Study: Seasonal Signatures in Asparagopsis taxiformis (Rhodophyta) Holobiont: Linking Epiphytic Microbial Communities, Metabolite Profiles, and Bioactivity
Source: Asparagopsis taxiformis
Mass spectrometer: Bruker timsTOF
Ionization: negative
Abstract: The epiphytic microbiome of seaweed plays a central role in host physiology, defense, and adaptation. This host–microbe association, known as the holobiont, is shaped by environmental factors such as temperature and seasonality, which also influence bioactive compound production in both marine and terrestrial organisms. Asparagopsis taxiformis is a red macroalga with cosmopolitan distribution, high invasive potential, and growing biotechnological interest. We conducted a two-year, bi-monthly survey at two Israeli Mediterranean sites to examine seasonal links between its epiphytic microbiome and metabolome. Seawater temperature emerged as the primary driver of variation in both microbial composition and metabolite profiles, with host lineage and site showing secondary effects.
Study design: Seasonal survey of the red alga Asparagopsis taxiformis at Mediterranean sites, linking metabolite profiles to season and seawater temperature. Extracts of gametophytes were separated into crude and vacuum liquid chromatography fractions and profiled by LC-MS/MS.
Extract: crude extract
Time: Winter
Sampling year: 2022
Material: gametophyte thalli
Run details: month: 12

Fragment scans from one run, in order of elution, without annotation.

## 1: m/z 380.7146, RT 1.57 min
strong (>30%): 126.905
medium (5-30%): 380.714

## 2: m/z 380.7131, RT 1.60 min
strong (>30%): 126.905
medium (5-30%): 380.715

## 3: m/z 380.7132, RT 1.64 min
strong (>30%): 126.905
medium (5-30%): 380.715

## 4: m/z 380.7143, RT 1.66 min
strong (>30%): 126.905
medium (5-30%): 380.714

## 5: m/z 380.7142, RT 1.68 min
strong (>30%): 126.905
medium (5-30%): 380.715

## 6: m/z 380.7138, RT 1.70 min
strong (>30%): 126.905
medium (5-30%): 380.715

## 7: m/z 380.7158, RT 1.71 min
strong (>30%): 126.905
medium (5-30%): 380.712

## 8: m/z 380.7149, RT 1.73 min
strong (>30%): 126.905
medium (5-30%): 380.714

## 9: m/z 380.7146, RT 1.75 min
strong (>30%): 126.905
medium (5-30%): 380.714

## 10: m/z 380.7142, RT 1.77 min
strong (>30%): 126.905
medium (5-30%): 380.714

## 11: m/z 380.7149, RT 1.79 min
strong (>30%): 126.905
medium (5-30%): 380.715

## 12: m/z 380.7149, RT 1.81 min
strong (>30%): 126.905
medium (5-30%): 380.715

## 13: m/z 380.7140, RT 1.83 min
strong (>30%): 126.905
medium (5-30%): 380.713

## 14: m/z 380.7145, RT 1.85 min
strong (>30%): 126.905
medium (5-30%): 380.715

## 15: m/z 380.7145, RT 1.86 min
strong (>30%): 126.905
medium (5-30%): 380.715

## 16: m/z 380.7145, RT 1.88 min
strong (>30%): 126.905
medium (5-30%): 380.715

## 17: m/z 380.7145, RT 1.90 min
strong (>30%): 126.905
medium (5-30%): 380.713

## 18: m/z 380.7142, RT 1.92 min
strong (>30%): 126.905
medium (5-30%): 380.715

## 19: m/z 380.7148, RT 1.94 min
strong (>30%): 126.905
medium (5-30%): 380.713

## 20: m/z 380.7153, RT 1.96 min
strong (>30%): 126.905
medium (5-30%): 380.714

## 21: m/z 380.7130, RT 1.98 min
strong (>30%): 126.905
medium (5-30%): 380.714

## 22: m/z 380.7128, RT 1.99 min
strong (>30%): 126.905
medium (5-30%): 380.713

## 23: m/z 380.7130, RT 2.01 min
strong (>30%): 126.905
medium (5-30%): 380.715

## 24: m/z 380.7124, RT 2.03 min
strong (>30%): 126.905
medium (5-30%): 380.714

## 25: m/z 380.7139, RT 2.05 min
strong (>30%): 126.905
medium (5-30%): 380.715

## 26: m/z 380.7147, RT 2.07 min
strong (>30%): 126.905
medium (5-30%): 380.715

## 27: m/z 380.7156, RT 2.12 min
strong (>30%): 126.905
medium (5-30%): 380.714

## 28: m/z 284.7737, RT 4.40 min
strong (>30%): 126.905

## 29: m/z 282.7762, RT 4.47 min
strong (>30%): 156.920

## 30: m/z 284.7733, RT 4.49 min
strong (>30%): 126.905 162.843

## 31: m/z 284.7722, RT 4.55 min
strong (>30%): 126.905

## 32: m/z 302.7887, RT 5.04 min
strong (>30%): 230.804
medium (5-30%): 158.978

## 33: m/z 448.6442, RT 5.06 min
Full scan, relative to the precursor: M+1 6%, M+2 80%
strong (>30%): 126.905

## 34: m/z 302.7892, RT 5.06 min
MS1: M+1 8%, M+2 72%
strong (>30%): 230.804
medium (5-30%): 166.724 232.800

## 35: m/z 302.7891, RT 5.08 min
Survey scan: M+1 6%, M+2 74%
strong (>30%): 230.804
medium (5-30%): 232.799

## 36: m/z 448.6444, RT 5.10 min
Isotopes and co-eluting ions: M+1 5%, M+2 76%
strong (>30%): 126.905

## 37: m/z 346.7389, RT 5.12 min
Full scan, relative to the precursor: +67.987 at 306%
strong (>30%): 126.904 274.753 276.753 306.882

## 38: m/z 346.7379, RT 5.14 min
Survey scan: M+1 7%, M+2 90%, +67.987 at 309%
strong (>30%): 274.753 276.752
medium (5-30%): 126.904 251.981

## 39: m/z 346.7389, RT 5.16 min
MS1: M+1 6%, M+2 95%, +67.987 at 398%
strong (>30%): 274.754 276.744
medium (5-30%): 126.903 301.052

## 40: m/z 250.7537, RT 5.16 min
strong (>30%): 162.959

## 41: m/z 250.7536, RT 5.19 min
strong (>30%): 188.939

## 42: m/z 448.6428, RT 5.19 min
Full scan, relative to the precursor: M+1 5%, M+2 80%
strong (>30%): 126.905

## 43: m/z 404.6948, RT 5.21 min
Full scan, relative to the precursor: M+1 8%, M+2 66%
strong (>30%): 126.905 137.981 160.843 238.754 342.131

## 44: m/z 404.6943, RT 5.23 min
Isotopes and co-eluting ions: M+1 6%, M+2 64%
strong (>30%): 160.842

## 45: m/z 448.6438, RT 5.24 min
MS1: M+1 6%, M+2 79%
strong (>30%): 217.048

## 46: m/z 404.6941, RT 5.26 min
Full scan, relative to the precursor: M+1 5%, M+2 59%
strong (>30%): 158.844 241.072

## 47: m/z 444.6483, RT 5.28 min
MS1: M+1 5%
strong (>30%): 286.793

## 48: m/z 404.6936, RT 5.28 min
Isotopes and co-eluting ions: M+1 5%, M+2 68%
strong (>30%): 126.905

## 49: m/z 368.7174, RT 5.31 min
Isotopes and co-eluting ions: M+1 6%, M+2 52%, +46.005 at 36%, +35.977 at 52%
strong (>30%): 126.903

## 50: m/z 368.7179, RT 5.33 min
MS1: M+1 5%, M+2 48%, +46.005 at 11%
strong (>30%): 126.905

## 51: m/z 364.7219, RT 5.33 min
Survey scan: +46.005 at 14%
strong (>30%): 126.906

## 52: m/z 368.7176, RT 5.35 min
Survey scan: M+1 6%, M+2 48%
strong (>30%): 126.904

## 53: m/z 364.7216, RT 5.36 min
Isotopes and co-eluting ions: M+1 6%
strong (>30%): 126.904

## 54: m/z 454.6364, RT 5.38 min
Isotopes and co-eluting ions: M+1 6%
strong (>30%): 250.753

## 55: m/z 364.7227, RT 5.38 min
strong (>30%): 126.905 250.751

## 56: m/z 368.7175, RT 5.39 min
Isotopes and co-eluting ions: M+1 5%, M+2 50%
strong (>30%): 106.964 126.904

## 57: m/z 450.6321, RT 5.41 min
strong (>30%): 160.842 288.775 288.793 288.798 304.858

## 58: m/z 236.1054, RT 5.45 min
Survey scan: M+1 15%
strong (>30%): 177.091

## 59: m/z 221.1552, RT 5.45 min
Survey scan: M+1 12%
strong (>30%): 205.123 221.154

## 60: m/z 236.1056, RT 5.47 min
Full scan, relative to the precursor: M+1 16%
strong (>30%): 172.190 192.115
